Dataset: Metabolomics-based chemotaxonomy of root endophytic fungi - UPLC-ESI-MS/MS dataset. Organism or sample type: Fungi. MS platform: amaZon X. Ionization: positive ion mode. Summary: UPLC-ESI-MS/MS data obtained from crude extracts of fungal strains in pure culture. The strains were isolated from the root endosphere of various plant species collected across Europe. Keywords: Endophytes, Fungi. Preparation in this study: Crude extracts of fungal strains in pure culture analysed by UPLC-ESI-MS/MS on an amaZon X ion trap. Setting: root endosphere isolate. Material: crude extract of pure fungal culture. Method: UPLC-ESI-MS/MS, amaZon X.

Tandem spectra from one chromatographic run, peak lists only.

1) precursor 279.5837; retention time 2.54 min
{"mz": [148.0885, 153.0198, 180.0377, 182.0700, 184.0679, 205.0482, 207.0931, 219.0001, 220.0786, 263.1230], "intensity": [68, 159, 999, 96, 46, 351, 51, 186, 166, 54]}

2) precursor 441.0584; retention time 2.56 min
{"mz": [341.9631, 342.9165, 382.0252, 382.9696, 395.9922, 396.9853, 398.0596, 422.0684, 422.3924, 423.0327], "intensity": [522, 304, 273, 242, 999, 686, 188, 221, 188, 637]}

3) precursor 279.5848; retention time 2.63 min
{"mz": [153.0584, 180.0189, 182.0556, 205.0759, 219.0166, 220.0155, 231.1043, 247.9643, 249.1183, 262.9318], "intensity": [71, 999, 160, 241, 139, 107, 99, 47, 65, 47]}

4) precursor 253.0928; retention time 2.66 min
{"mz": [209.0991, 235.0761, 236.0854], "intensity": [401, 999, 114]}

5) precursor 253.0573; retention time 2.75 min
{"mz": [209.0989, 235.0591, 236.0727], "intensity": [377, 999, 134]}

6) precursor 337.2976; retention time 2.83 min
{"mz": [143.0637, 189.0141, 205.0576, 206.0957, 221.0475, 231.0480, 249.0251, 267.0461, 268.0240, 319.0370], "intensity": [197, 592, 999, 95, 201, 199, 287, 644, 100, 142]}

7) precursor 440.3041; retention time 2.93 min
{"mz": [341.9556, 343.2518, 382.0143, 383.0016, 396.0634, 397.0027, 398.0826, 421.9846, 422.9851, 424.1255], "intensity": [433, 129, 309, 211, 999, 631, 181, 277, 268, 138]}

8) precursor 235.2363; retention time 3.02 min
{"mz": [164.9899, 176.0709, 189.0331, 189.9960, 191.0513, 193.0390, 203.9984, 207.0443, 217.1214, 220.0112], "intensity": [147, 196, 143, 461, 999, 207, 138, 779, 593, 294]}

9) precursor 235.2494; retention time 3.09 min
{"mz": [159.0591, 165.0335, 189.0512, 189.9494, 191.0625, 193.0324, 207.0779, 216.1287, 217.0599, 220.0082], "intensity": [200, 260, 312, 677, 775, 247, 999, 187, 506, 471]}

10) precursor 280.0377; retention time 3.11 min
{"mz": [180.0670, 182.0219, 205.0740, 219.0583, 219.9832, 230.0854, 231.0379, 235.0614, 261.1914, 263.0642], "intensity": [999, 121, 353, 95, 130, 115, 149, 90, 131, 242]}

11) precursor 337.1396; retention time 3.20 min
{"mz": [143.0479, 189.0208, 205.0550, 221.0798, 231.0699, 249.0087, 267.0293, 318.1157, 318.9848, 321.2879], "intensity": [276, 629, 999, 225, 254, 287, 702, 91, 101, 90]}

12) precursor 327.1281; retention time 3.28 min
{"mz": [133.1165, 177.0491, 239.0438, 254.1290, 255.9772, 263.9961, 283.1743, 292.1357, 307.1431, 309.1292], "intensity": [999, 535, 374, 296, 169, 228, 619, 210, 319, 587]}

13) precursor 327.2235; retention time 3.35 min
{"mz": [133.0783, 177.1343, 184.0683, 221.0479, 280.0847, 282.0804, 293.1119, 308.0009, 309.0857, 310.1053], "intensity": [999, 191, 223, 299, 231, 285, 189, 281, 395, 352]}

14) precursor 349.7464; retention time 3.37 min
{"mz": [270.1193, 304.1213, 306.9277, 312.0872, 313.0299, 322.1345, 327.0574, 330.1362, 331.0518, 332.1576], "intensity": [196, 217, 511, 315, 229, 306, 300, 999, 495, 336]}

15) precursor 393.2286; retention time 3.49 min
{"mz": [149.0280, 216.0362, 268.0843, 300.0819, 301.0503, 333.1061, 361.1044, 374.0801, 375.0697, 376.1557], "intensity": [60, 455, 62, 999, 162, 92, 303, 95, 499, 190]}

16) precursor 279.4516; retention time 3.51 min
{"mz": [180.0882, 181.0576, 181.9160, 200.9910, 205.0292, 219.0738, 220.0067, 235.0599, 260.0318, 261.0010], "intensity": [999, 189, 192, 153, 392, 330, 245, 407, 240, 166]}

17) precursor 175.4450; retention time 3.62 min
{"mz": [129.0823, 148.9907, 156.8965, 157.8659, 158.9554], "intensity": [999, 638, 290, 516, 83]}

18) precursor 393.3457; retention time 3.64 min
{"mz": [268.1302, 300.0624, 347.9686, 350.1179, 351.9973, 370.9448, 374.0196, 374.9832, 375.2158, 383.0845], "intensity": [964, 800, 608, 640, 851, 751, 999, 891, 711, 601]}

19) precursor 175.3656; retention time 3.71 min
{"mz": [130.1155, 142.9592, 144.0211, 155.1150, 156.1002, 156.9595, 157.9904, 158.9161], "intensity": [437, 308, 47, 57, 530, 124, 259, 999]}

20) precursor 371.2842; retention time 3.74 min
{"mz": [133.1457, 177.0137, 235.9714, 307.1108, 308.1738, 312.1526, 326.1411, 352.1043, 353.1042, 354.0970], "intensity": [164, 159, 198, 191, 185, 281, 999, 243, 167, 297]}

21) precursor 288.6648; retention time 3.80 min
{"mz": [104.1247, 118.0730, 132.1207, 252.1349, 269.2068, 270.1161, 271.1411, 272.1122], "intensity": [61, 616, 48, 84, 42, 999, 158, 66]}

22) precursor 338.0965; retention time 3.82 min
{"mz": [142.1143, 143.0764, 160.0772, 161.0959, 189.0262, 205.0820, 231.0858, 249.0233, 267.0406, 319.1223], "intensity": [335, 75, 999, 68, 195, 285, 67, 66, 239, 134]}

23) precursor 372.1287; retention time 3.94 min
{"mz": [182.0774, 308.1791, 312.1112, 326.1477, 327.1540, 336.1509, 352.0999, 353.1149, 354.1429, 355.0720], "intensity": [85, 170, 367, 999, 236, 251, 180, 122, 241, 146]}

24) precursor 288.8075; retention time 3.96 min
{"mz": [118.0811, 135.0743, 198.1159, 227.0828, 242.9568, 252.1259, 261.2236, 268.9923, 270.0961, 271.0880], "intensity": [550, 60, 89, 83, 94, 71, 165, 92, 999, 277]}

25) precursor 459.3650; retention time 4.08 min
{"mz": [133.0685, 177.0627, 221.1463, 371.1443, 400.0108, 415.1679, 440.1368, 441.2056, 442.1761, 443.1540], "intensity": [771, 999, 537, 374, 685, 758, 572, 412, 819, 525]}

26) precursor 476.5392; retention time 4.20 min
{"mz": [249.0674, 251.1358, 284.0649, 301.0596, 413.1402, 445.1252, 446.1652, 458.1035, 459.1960, 460.2017], "intensity": [377, 137, 155, 182, 89, 379, 109, 184, 999, 247]}

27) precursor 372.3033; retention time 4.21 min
{"mz": [182.0432, 201.9511, 294.1045, 308.1088, 312.1276, 326.1465, 327.1242, 336.1092, 353.1402, 354.1387], "intensity": [102, 60, 79, 145, 282, 999, 226, 129, 45, 175]}

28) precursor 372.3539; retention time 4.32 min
{"mz": [182.1017, 202.0618, 294.1009, 308.2078, 312.1760, 313.1831, 326.1594, 327.1791, 336.1662, 354.1337], "intensity": [55, 97, 89, 85, 401, 79, 999, 149, 97, 132]}

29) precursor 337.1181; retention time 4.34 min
{"mz": [143.0107, 189.0016, 205.0618, 223.0235, 249.0733, 267.0836, 317.0675, 318.0236, 319.1274, 320.1420], "intensity": [500, 792, 998, 325, 595, 999, 618, 455, 825, 478]}

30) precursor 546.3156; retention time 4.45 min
{"mz": [256.0323, 272.0087, 299.9782, 456.1510, 474.1248, 502.0967, 503.0733, 510.1061, 528.0790, 529.1147], "intensity": [137, 153, 594, 292, 236, 999, 325, 146, 379, 125]}

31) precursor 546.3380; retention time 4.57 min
{"mz": [256.0320, 299.9954, 301.0032, 456.1056, 474.1267, 484.1066, 502.1098, 503.1440, 528.0814, 529.1053], "intensity": [161, 558, 145, 169, 214, 124, 999, 210, 400, 182]}

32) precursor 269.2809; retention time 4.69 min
{"mz": [123.0218, 135.0462, 168.8560, 225.1367, 231.1320, 233.0625, 250.0642, 250.3087, 251.1099, 252.0263], "intensity": [208, 171, 245, 132, 169, 197, 219, 144, 999, 121]}

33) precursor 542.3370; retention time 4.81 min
{"mz": [236.0580, 316.0060, 437.1054, 454.0859, 462.1182, 468.1406, 470.0978, 480.0821, 496.0681, 524.0454], "intensity": [258, 420, 255, 999, 257, 559, 376, 500, 524, 317]}

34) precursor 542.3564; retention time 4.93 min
{"mz": [236.0320, 281.9942, 299.0422, 316.0171, 454.0908, 468.1019, 480.1324, 496.0738, 514.0709, 524.1295], "intensity": [458, 542, 376, 746, 999, 714, 590, 832, 378, 480]}

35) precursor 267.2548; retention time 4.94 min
{"mz": [189.0913, 193.1339, 203.2186, 231.0583, 249.0615], "intensity": [49, 105, 66, 261, 999]}

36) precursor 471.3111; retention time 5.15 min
{"mz": [247.0680, 248.0489, 434.1870, 452.2178, 453.1551], "intensity": [999, 88, 121, 266, 64]}

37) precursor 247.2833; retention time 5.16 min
{"mz": [148.1781, 149.0589, 177.0489, 183.1999, 196.9908, 202.9502, 205.1080, 215.0359, 228.1088, 229.1704], "intensity": [430, 462, 427, 999, 381, 602, 657, 487, 712, 906]}

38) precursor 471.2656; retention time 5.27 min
{"mz": [226.1620, 372.2860, 388.2353, 389.2245, 406.2545, 416.2338, 434.2070, 435.2182, 452.2201, 453.1898], "intensity": [132, 212, 540, 141, 262, 300, 999, 312, 695, 206]}

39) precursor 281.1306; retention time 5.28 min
{"mz": [135.1020, 137.1088, 151.1143, 153.1039, 191.1111, 193.0893, 207.1248, 209.0984, 245.0835, 263.1229], "intensity": [167, 267, 210, 169, 668, 127, 152, 999, 180, 593]}

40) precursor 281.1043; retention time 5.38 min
{"mz": [135.0826, 137.0886, 151.0893, 153.1013, 191.1078, 193.0172, 209.0858, 235.0633, 245.1149, 263.1180], "intensity": [220, 226, 210, 216, 658, 153, 999, 145, 148, 616]}

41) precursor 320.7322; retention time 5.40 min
{"mz": [127.0343, 189.0337, 215.0479, 247.0925, 249.0473, 293.0949, 301.0594, 302.0246, 303.0706, 304.1293], "intensity": [186, 699, 999, 134, 334, 253, 486, 179, 471, 200]}

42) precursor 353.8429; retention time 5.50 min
{"mz": [177.0858, 271.0893, 283.1567, 289.1069, 290.1276, 299.0822, 317.0808, 319.0951, 335.0859, 337.1112], "intensity": [577, 643, 277, 883, 249, 254, 853, 460, 999, 413]}

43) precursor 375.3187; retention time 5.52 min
{"mz": [303.0543, 304.1569, 329.0999, 330.0803, 331.0995, 332.1487, 356.0911, 357.0549, 358.1452, 359.1414], "intensity": [141, 94, 187, 104, 531, 88, 297, 999, 200, 334]}

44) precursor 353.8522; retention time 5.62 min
{"mz": [271.1008, 289.0966, 290.0551, 291.1234, 299.1044, 317.0826, 318.0728, 334.1261, 335.1074, 337.1038], "intensity": [248, 635, 113, 197, 123, 735, 133, 249, 999, 128]}

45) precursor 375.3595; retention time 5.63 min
{"mz": [151.0113, 247.0383, 265.0398, 329.0828, 331.1298, 355.1951, 356.0888, 357.0775, 358.0534, 359.0880], "intensity": [999, 308, 128, 70, 59, 54, 124, 291, 104, 66]}

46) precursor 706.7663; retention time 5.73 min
{"mz": [380.3238, 398.2910, 399.3069, 399.4230, 468.0440, 560.3480, 561.3210, 562.2509, 563.3538, 696.2101], "intensity": [72, 527, 254, 46, 42, 999, 805, 216, 51, 46]}

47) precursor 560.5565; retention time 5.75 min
{"mz": [261.0670, 262.0626, 321.1685, 323.1103, 380.2737, 398.2756, 399.2990, 523.1637, 542.0598, 544.2440], "intensity": [999, 155, 46, 82, 49, 330, 144, 45, 41, 52]}

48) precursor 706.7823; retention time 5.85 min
{"mz": [349.1286, 368.1378, 379.1010, 398.3531, 560.3420, 561.3279, 562.3702, 643.1473, 687.1937, 689.1371], "intensity": [500, 637, 306, 503, 999, 543, 291, 376, 283, 333]}

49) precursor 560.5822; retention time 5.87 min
{"mz": [261.1064, 333.0717, 398.2777, 429.0670, 431.0549, 452.2005, 541.0687, 542.0802, 543.1646, 544.1381], "intensity": [999, 249, 278, 529, 251, 563, 703, 312, 333, 348]}

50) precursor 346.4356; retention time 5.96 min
{"mz": [209.1458, 232.9980, 303.1096, 310.1641, 327.1534, 328.1141, 329.0616], "intensity": [108, 108, 155, 179, 326, 999, 129]}

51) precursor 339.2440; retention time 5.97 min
{"mz": [127.1281, 135.0756, 177.0603, 221.0888, 231.0947, 263.0955, 289.1324, 303.1217, 320.1113, 321.1026], "intensity": [133, 291, 146, 456, 107, 110, 173, 570, 184, 999]}

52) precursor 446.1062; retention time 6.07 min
{"mz": [136.0602, 268.0172, 314.0854, 315.0506, 409.2212, 427.2293], "intensity": [83, 135, 999, 197, 79, 94]}

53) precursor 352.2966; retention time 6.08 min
{"mz": [126.0706, 127.0831, 182.0211, 288.0883, 289.1035, 316.0933, 317.0782, 333.1484, 334.1105, 335.1120], "intensity": [999, 54, 150, 47, 50, 285, 60, 79, 335, 70]}

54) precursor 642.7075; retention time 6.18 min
{"mz": [331.1738, 332.1732, 333.1447, 334.1306], "intensity": [192, 50, 999, 184]}

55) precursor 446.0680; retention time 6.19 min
{"mz": [268.0341, 314.0422, 315.0709, 399.2321, 409.1897, 411.2024, 426.1420, 427.1626, 428.2207, 429.1930], "intensity": [235, 817, 257, 239, 368, 177, 287, 999, 382, 761]}

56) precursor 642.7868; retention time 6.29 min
{"mz": [303.1227, 331.1390, 332.1083, 333.1395, 334.0884, 347.1190, 361.1222, 363.1230, 623.1456, 624.0453], "intensity": [103, 654, 113, 999, 161, 722, 117, 83, 95, 89]}

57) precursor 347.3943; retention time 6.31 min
{"mz": [233.0594, 276.9784, 289.0145, 303.1001, 305.1118, 311.1038, 328.1844, 329.1139, 330.0593, 331.0144], "intensity": [110, 130, 299, 135, 213, 169, 240, 999, 430, 236]}

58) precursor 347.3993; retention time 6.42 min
{"mz": [161.0239, 191.0600, 217.0867, 233.0071, 235.1019, 296.1782, 301.2686, 311.1518, 329.1247, 330.1362], "intensity": [462, 371, 252, 622, 369, 270, 278, 269, 999, 779]}

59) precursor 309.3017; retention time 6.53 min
{"mz": [165.0339, 195.0371, 217.1190, 235.1080, 236.0984, 273.1306, 291.1180, 292.1232], "intensity": [53, 42, 188, 999, 191, 69, 272, 47]}

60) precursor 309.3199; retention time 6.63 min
{"mz": [165.1061, 177.0561, 195.0905, 217.1080, 235.1050, 247.1487, 252.1259, 273.0886, 290.1662, 291.1215], "intensity": [44, 50, 214, 159, 999, 43, 75, 99, 96, 370]}
